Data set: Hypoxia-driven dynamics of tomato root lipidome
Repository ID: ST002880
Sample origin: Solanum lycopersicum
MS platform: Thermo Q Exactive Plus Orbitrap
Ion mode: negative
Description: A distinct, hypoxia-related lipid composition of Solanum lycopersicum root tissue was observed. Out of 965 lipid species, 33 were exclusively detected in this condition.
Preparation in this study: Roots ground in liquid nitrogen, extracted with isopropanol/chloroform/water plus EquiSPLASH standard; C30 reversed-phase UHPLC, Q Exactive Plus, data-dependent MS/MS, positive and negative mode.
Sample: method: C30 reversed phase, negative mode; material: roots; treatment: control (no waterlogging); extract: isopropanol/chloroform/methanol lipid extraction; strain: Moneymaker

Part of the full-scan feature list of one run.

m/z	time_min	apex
726.662	23.29	1.6e5
158.967	23.29	8.8e4
852.648	23.31	2.4e5
113.023	23.31	2.1e5
146.922	23.31	1.8e5
158.909	23.31	7.7e4
113.925	23.33	5.0e5
115.959	23.33	7.6e4
100.924	23.33	2.5e5
115.915	23.33	8.3e4
102.931	23.34	9.5e4
160.973	23.36	4.3e5
118.925	23.36	2.4e5
138.018	23.36	1.4e5
118.935	23.36	1.2e5
158.981	23.36	9.7e4
274.896	23.36	9.4e4
101.923	23.36	8.8e4
159.040	23.36	8.7e4
118.931	23.36	7.9e4
214.909	23.36	7.8e4
128.927	23.36	7.1e4
135.894	23.36	6.5e4
146.927	23.38	1.1e5
113.988	23.40	5.7e5
133.922	23.40	5.3e5
134.893	23.40	4.7e5
142.928	23.40	4.7e5
101.932	23.40	4.1e5
200.858	23.40	4.1e5
222.878	23.40	2.5e5
259.901	23.40	2.3e5
130.928	23.40	2.2e5
112.980	23.40	2.0e5
112.945	23.40	2.0e5
136.890	23.40	1.8e5
216.879	23.40	1.7e5
145.930	23.40	1.5e5
210.916	23.40	1.4e5
134.921	23.40	1.3e5
256.906	23.40	1.3e5
248.960	23.40	1.2e5
271.016	23.40	9.8e4
294.950	23.40	8.6e4
199.850	23.40	8.1e4
330.857	23.40	8.0e4
190.888	23.40	8.0e4
197.962	23.40	7.1e4
160.917	23.41	3.7e5
189.920	23.41	2.9e5
213.910	23.41	2.6e5
663.573	23.41	2.5e5
220.877	23.41	1.6e5
738.662	23.41	1.3e5
916.702	23.41	1.3e5
336.856	23.41	1.3e5
224.880	23.41	1.2e5
221.878	23.41	1.1e5
201.858	23.41	9.2e4
218.877	23.41	8.8e4
160.990	23.41	7.9e4
194.929	23.41	7.6e4
260.899	23.41	7.4e4
160.934	23.41	6.5e4
114.933	23.43	3.8e5
219.878	23.43	1.7e5
334.855	23.43	1.2e5
333.856	23.43	9.7e4
149.936	23.44	5.6e5
162.892	23.44	9.5e4
115.923	23.44	7.9e4
335.856	23.44	7.0e4
134.921	23.46	1.1e5
158.968	23.46	1.0e5
131.034	23.49	1.8e5
173.081	23.49	1.7e5
117.018	23.49	1.4e5
128.034	23.49	1.3e5
145.049	23.51	3.0e5
187.097	23.51	2.1e5
159.065	23.51	1.3e5
293.176	23.51	9.1e4
112.998	23.51	6.5e4
113.023	23.52	2.3e5
112.980	23.53	1.8e5
113.925	23.54	3.6e5
142.928	23.54	2.6e5
158.990	23.54	9.6e4
158.968	23.54	7.4e4
127.039	23.54	7.2e4
114.988	23.56	1.3e5
103.039	23.57	1.2e5
158.982	23.61	7.4e4
134.921	23.62	1.3e5
158.968	23.64	9.0e4
227.982	23.66	6.8e4
142.928	23.68	4.0e5
100.925	23.68	2.5e5
112.980	23.68	1.4e5
176.912	23.68	7.3e4
113.925	23.69	5.8e5
131.914	23.69	2.0e5
115.916	23.69	7.5e4
149.936	23.70	5.7e5
134.893	23.70	5.0e5
101.932	23.70	3.1e5
113.023	23.70	2.1e5
121.028	23.70	1.5e5
248.960	23.70	1.4e5
433.369	23.70	1.1e5
137.023	23.70	1.0e5
271.016	23.70	9.7e4
115.959	23.70	8.7e4
159.039	23.70	8.7e4
294.950	23.70	8.2e4
997.748	23.72	9.5e4
116.920	23.76	3.2e5
852.639	23.77	9.3e4
738.662	23.80	2.7e5
112.946	23.80	9.0e4
871.667	23.81	5.1e5
146.922	23.81	2.5e5
113.023	23.83	1.3e5
112.980	23.87	1.3e5
117.918	23.90	1.5e5
828.649	23.94	2.5e5
113.988	23.95	4.7e5
613.557	23.95	2.8e5
112.946	23.95	1.7e5
294.950	23.95	1.2e5
134.921	23.95	9.7e4
113.925	23.98	4.8e5
131.914	23.98	1.8e5
158.990	23.98	7.4e4
158.967	23.98	6.5e4
117.918	23.99	2.8e5
112.980	23.99	1.6e5
130.928	24.01	1.9e5
197.962	24.01	9.5e4
134.893	24.02	4.5e5
100.924	24.02	2.4e5
101.932	24.03	3.0e5
248.960	24.03	2.5e5
942.717	24.03	2.2e5
115.915	24.03	8.1e4
115.959	24.03	7.6e4
213.910	24.04	3.6e5
113.023	24.04	2.2e5
112.980	24.04	2.0e5
134.921	24.04	1.0e5
220.877	24.05	1.7e5
222.878	24.06	2.5e5
115.915	24.06	9.3e4
158.967	24.06	7.5e4
159.893	24.06	6.8e4
341.857	24.07	1.1e5
218.877	24.07	1.0e5
201.858	24.07	1.0e5
180.972	24.07	7.6e4
113.024	24.08	1.9e5
190.888	24.09	8.3e4
228.905	24.10	2.4e5
134.921	24.10	1.3e5
224.880	24.10	1.1e5
333.856	24.10	1.0e5
115.924	24.10	1.0e5
115.960	24.10	9.3e4
159.040	24.10	7.7e4
115.880	24.10	7.0e4
243.953	24.10	6.8e4
160.917	24.11	3.9e5
130.928	24.11	2.3e5
131.914	24.11	2.2e5
210.916	24.11	1.9e5
145.930	24.11	1.7e5
219.878	24.11	1.6e5
236.083	24.11	1.2e5
214.909	24.11	1.1e5
158.981	24.11	8.6e4
159.038	24.11	7.5e4
113.023	24.13	2.1e5
336.856	24.13	1.5e5
196.921	24.13	9.8e4
135.894	24.13	7.6e4
290.866	24.13	7.3e4
160.934	24.13	7.2e4
133.922	24.15	5.4e5
142.928	24.15	5.3e5
259.901	24.15	2.7e5
189.920	24.15	2.6e5
136.890	24.15	2.0e5
216.879	24.15	1.5e5
221.878	24.15	1.1e5
162.892	24.15	1.0e5
280.898	24.15	9.4e4
101.923	24.15	8.3e4
176.912	24.15	6.8e4
184.889	24.15	6.5e4
112.980	24.17	2.0e5
256.906	24.17	1.2e5
